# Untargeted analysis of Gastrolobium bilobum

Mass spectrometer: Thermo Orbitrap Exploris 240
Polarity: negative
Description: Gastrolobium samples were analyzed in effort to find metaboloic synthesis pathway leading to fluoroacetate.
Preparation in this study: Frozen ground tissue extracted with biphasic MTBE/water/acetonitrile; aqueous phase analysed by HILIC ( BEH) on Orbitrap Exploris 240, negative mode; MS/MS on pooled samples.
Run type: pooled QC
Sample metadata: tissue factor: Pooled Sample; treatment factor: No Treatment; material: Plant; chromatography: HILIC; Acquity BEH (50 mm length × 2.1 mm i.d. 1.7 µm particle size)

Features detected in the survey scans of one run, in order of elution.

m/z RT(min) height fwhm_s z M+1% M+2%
167.8367 0.51 6.3e4 6 - - -
91.0097 0.51 4.9e4 5 - - -
91.0553 0.51 4.6e4 3 - - -
231.0276 0.51 4.5e4 2 - - -
584.1989 0.51 3.8e4 2 - - -
315.1087 0.51 3.8e4 3 - - -
204.9247 0.51 3.6e4 8 - - -
173.0819 0.51 3.3e4 18 - - -
245.8750 0.51 7.0e4 6 - - -
248.0177 0.51 6.9e4 3 - - -
171.9469 0.51 6.7e4 3 - - -
510.0885 0.51 3.5e4 2 - - -
189.8580 0.51 3.4e4 4 - - -
440.1313 0.51 3.3e4 2 - - -
549.2341 0.51 3.2e4 1 - - -
348.9074 0.51 3.0e4 4 - - -
188.9497 0.52 2.8e5 2 - - -
312.8362 0.52 4.3e4 4 - - -
531.1173 0.52 3.9e4 3 - - -
421.1637 0.52 3.7e5 3 1 27 -
231.0809 0.52 2.3e5 3 1 13 -
157.9010 0.52 8.1e4 3 - - -
316.9094 0.52 7.3e4 9 - - -
228.9812 0.52 4.1e4 3 - - -
424.1645 0.52 3.2e4 4 - - -
521.0888 0.52 3.0e4 3 - - -
168.0666 0.53 7.5e4 4 - - -
129.0557 0.53 6.8e4 4 - - -
270.9917 0.53 5.3e4 3 - - -
170.0459 0.53 4.7e4 3 - - -
328.8102 0.53 2.9e4 5 - - -
499.1799 0.53 1.8e5 3 1 26 -
503.1227 0.53 5.4e4 4 - - -
423.1610 0.54 1.1e5 4 - - -
239.0924 0.54 6.8e4 2 - - -
171.8314 0.54 4.3e4 6 - - -
337.1142 0.54 3.1e4 4 - - -
146.9387 0.54 3.1e4 4 - - -
327.0872 0.54 1.1e5 4 - - -
278.0518 0.54 3.6e4 2 - - -
215.0562 0.55 1.9e5 3 - - -
171.0663 0.55 1.6e5 4 - - -
222.0255 0.55 1.6e5 2 - - -
173.0455 0.55 1.1e5 2 - - -
273.0228 0.55 8.0e4 2 - - -
128.9286 0.55 6.4e4 7 - - -
273.9848 0.55 5.2e4 4 - - -
468.1262 0.55 4.4e4 4 - - -
405.1303 0.55 4.3e4 9 - - -
369.1321 0.55 4.3e4 3 - - -
384.1915 0.55 3.8e4 3 - - -
140.0353 0.55 3.3e4 5 - - -
98.9391 0.55 3.0e5 19 - - -
379.1612 0.55 1.8e5 2 1 25 -
396.1512 0.55 1.8e5 3 1 23 -
129.9758 0.55 1.7e5 7 - - -
233.9298 0.55 9.9e4 5 - - -
68.9958 0.55 9.8e4 5 - - -
169.8341 0.55 8.1e4 5 - - -
185.9626 0.55 6.3e4 4 - - -
318.9799 0.55 5.9e4 9 - - -
267.1239 0.55 5.8e4 3 - - -
214.1085 0.55 5.7e4 4 - - -
253.0318 0.55 5.5e4 2 - - -
201.9575 0.55 5.5e4 2 - - -
242.0470 0.55 5.4e4 3 - - -
187.0976 0.55 5.1e4 7 - - -
157.9313 0.55 4.6e4 3 - - -
438.1619 0.55 4.2e4 2 - - -
570.1102 0.55 4.1e4 4 - - -
339.2000 0.55 3.8e4 18 - - -
103.0401 0.55 3.5e4 5 - - -
168.8364 0.55 3.3e4 3 - - -
213.0769 0.55 3.1e4 3 - - -
517.1694 0.55 3.1e4 2 - - -
119.9243 0.55 3.1e4 3 - - -
188.9708 0.55 3.0e4 1 - - -
223.9001 0.55 2.9e4 11 - - -
174.0594 0.55 3.5e5 3 - - -
423.1792 0.55 2.7e5 3 1 27 -
191.0733 0.55 2.3e5 2 - - -
507.1145 0.55 2.0e5 3 - - -
97.0294 0.55 1.7e5 2 - - -
173.9625 0.55 1.4e5 2 - - -
102.0196 0.55 1.4e5 2 - - -
258.9551 0.55 1.4e5 3 - - -
247.9994 0.55 1.1e5 2 - - -
247.9630 0.55 8.1e4 2 - - -
404.1198 0.55 7.9e4 2 - - -
157.9676 0.55 7.2e4 2 - - -
191.9652 0.55 7.2e4 2 - - -
190.0769 0.55 5.8e4 2 - - -
120.0315 0.55 5.7e4 2 - - -
102.9568 0.55 5.5e4 6 - - -
371.0985 0.55 4.3e4 2 - - -
216.9617 0.55 4.2e4 1 - - -
362.8755 0.55 4.2e4 9 - - -
189.0405 0.55 4.2e4 5 - - -
235.9261 0.55 3.9e4 6 - - -
208.9347 0.55 3.8e4 3 - - -
